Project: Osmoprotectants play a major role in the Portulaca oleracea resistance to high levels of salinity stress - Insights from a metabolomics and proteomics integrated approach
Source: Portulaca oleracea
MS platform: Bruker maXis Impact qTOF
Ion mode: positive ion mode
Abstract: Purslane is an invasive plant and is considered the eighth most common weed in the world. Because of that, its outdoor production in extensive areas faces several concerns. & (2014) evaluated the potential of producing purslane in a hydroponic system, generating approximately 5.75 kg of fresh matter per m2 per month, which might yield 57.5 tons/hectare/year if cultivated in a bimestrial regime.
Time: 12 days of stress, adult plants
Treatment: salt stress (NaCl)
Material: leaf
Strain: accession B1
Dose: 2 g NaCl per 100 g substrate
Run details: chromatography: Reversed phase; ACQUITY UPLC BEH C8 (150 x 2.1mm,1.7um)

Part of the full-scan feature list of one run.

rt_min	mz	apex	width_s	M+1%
15.37	443.3	1.2e3	6	-
15.38	284.3	1.9e3	5	-
15.38	468.4	1.5e3	3	-
15.39	567.3	2.5e3	6	-
15.39	268.1	2.1e3	3	-
15.39	414.3	2.6e3	5	-
15.39	529.4	2.1e3	4	-
15.40	284.3	2.3e3	5	-
15.40	370.3	2.6e3	4	-
15.40	226.2	2.0e3	32	-
15.40	150.1	1.6e3	5	-
15.41	485.3	2.2e3	5	-
15.41	429.3	1.8e3	6	-
15.41	162.0	1.3e3	3	-
15.42	331.2	2.9e3	5	-
15.42	523.5	2.3e3	21	-
15.42	341.3	2.2e3	14	-
15.42	459.3	1.9e3	5	-
15.42	271.2	1.7e3	4	-
15.42	479.3	1.7e3	3	-
15.42	523.6	2.0e3	7	-
15.42	141.1	1.7e3	11	-
15.42	353.3	1.7e3	5	-
15.43	391.2	1.8e3	5	-
15.43	363.3	1.3e3	7	-
15.44	329.2	1.8e3	2	-
15.44	403.2	1.7e3	2	-
15.44	393.3	1.7e3	5	-
15.45	228.2	2.1e3	6	-
15.45	385.3	1.9e3	7	-
15.47	237.2	1.8e3	3	-
15.47	144.0	1.6e3	9	-
15.47	385.3	2.0e3	11	-
15.48	411.3	1.2e3	3	-
15.49	100.1	2.3e3	77	-
15.49	368.4	2.6e3	41	-
15.49	195.1	1.5e3	3	-
15.50	81.0	1.5e3	5	-
15.50	526.4	1.1e3	1	-
15.51	570.5	1.7e3	3	-
